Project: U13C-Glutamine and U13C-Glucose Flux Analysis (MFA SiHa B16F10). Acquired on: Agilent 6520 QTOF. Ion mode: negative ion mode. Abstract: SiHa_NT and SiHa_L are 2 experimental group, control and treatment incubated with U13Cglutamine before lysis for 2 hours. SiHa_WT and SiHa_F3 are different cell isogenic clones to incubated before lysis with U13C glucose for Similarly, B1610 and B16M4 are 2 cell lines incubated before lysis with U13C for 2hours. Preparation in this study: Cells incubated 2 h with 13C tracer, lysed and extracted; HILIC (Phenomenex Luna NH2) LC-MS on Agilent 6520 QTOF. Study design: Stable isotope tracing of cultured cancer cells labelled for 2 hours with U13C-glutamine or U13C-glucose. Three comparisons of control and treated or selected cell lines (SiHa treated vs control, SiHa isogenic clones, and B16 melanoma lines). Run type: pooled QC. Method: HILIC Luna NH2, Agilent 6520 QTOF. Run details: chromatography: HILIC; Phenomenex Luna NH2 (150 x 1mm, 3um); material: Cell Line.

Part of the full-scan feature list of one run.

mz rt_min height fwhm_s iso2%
286.974 12.96 4.8e3 64 -
204.971 13.00 4.1e3 69 -
287.052 13.20 4.4e3 23 -
254.961 13.31 6.5e3 156 -
194.941 13.38 5.7e3 69 -
198.966 13.40 5.4e3 68 -
294.904 13.46 6.9e3 44 -
333.061 13.51 1.1e4 19 -
188.940 13.53 1.2e4 45 -
167.022 13.58 5.6e3 17 -
228.933 13.58 5.4e3 37 -
145.100 13.71 1.3e4 65 -
259.979 13.73 4.8e3 14 17
194.007 13.75 4.3e3 16 -
154.015 13.76 2.1e4 16 15
135.042 13.76 1.0e4 19 -
132.033 13.78 6.8e4 18 -
136.046 13.78 3.7e4 17 -
158.028 13.78 1.1e4 18 -
134.039 13.78 1.0e4 18 -
291.063 13.78 6.9e3 15 -
287.052 13.78 5.7e3 14 -
323.050 13.85 5.5e3 15 -
328.065 13.85 5.1e3 16 -
301.067 13.86 9.0e3 15 -
305.080 13.86 6.2e3 14 -
345.030 13.86 5.3e3 13 48
350.048 13.86 4.9e3 17 -
306.084 13.88 9.8e3 16 28
310.097 13.88 4.1e3 17 -
149.057 13.95 3.1e4 19 -
320.099 13.95 2.2e4 14 -
133.052 13.95 1.5e4 15 -
150.061 13.95 1.1e4 20 -
337.064 13.95 8.5e3 16 -
359.046 13.95 6.8e3 18 -
171.039 13.95 6.6e3 23 -
369.079 13.95 5.3e3 17 -
317.089 13.95 4.2e3 16 -
146.047 13.96 1.4e5 19 15
